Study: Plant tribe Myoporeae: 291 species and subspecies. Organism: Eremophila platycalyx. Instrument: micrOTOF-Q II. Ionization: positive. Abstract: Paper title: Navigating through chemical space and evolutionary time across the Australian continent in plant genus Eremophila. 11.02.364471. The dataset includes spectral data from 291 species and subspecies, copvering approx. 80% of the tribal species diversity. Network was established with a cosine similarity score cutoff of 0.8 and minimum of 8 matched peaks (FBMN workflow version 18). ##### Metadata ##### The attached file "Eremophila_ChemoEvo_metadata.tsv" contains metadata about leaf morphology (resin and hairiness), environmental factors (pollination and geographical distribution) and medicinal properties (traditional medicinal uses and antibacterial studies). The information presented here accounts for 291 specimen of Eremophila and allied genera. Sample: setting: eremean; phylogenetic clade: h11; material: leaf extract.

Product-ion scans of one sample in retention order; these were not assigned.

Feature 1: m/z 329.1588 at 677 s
[91.0546,243]
[95.0835,144]
[117.0678,402]
[119.0493,216]
[131.0482,999]
[131.0835,347]
[132.0544,147]
[143.0837,192]
[204.0773,408]
[205.0844,371]

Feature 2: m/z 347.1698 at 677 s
[95.0856,124]
[105.0706,117]
[117.0696,154]
[119.0480,121]
[131.0465,118]
[131.0853,221]
[143.0841,117]
[205.0870,176]
[329.1743,999]
[330.1774,232]

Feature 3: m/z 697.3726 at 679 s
[203.0671,103]
[257.1122,149]
[295.1693,75]
[313.1786,561]
[314.1822,101]
[331.1876,999]
[332.1974,160]
[347.1823,68]
[349.2013,153]
[679.3739,117]

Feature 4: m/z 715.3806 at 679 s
[257.1167,102]
[313.1752,353]
[314.1829,121]
[331.1891,999]
[332.1928,201]
[349.1979,130]
[679.3858,376]
[680.3915,159]
[680.4326,195]
[697.4008,100]

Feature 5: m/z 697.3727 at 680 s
[203.0690,97]
[257.1164,228]
[295.1726,82]
[313.1796,490]
[314.1879,130]
[331.1913,999]
[332.1926,194]
[333.1926,72]
[349.2064,125]
[679.4318,93]

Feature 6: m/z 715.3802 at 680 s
[257.1220,103]
[313.1821,180]
[314.1815,128]
[315.1980,69]
[331.1884,999]
[332.1957,209]
[349.1997,128]
[679.3943,246]
[680.3776,109]
[697.3847,89]

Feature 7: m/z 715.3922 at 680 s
[257.1189,208]
[285.1879,86]
[313.1744,388]
[314.1765,107]
[331.1883,999]
[332.1905,310]
[349.1952,289]
[679.3741,417]
[680.3839,238]
[697.3721,107]

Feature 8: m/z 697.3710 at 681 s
[203.0722,59]
[257.1150,95]
[313.1813,480]
[314.1795,105]
[331.1862,999]
[332.1978,239]
[333.1906,50]
[349.2037,92]
[679.3915,151]
[681.3572,54]

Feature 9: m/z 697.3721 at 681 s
[225.1233,42]
[257.1153,179]
[295.1725,50]
[313.1826,465]
[314.1779,124]
[331.1879,999]
[332.1914,208]
[349.1995,148]
[679.3726,144]
[680.3777,92]

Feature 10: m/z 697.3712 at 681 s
[203.0691,67]
[257.1180,167]
[295.1673,106]
[313.1786,506]
[314.1811,93]
[331.1874,999]
[332.1934,155]
[349.1966,189]
[679.3994,154]
[680.3765,48]

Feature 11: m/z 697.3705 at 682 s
[203.0663,58]
[257.1161,195]
[295.1741,71]
[313.1815,511]
[314.1828,75]
[331.1887,999]
[332.1905,199]
[349.2029,156]
[661.3795,64]
[679.3735,159]

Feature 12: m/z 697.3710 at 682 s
[257.1209,183]
[295.1665,104]
[313.1799,484]
[314.1833,102]
[314.2174,116]
[331.1923,999]
[332.1899,261]
[349.1972,301]
[679.3840,167]
[680.3966,149]
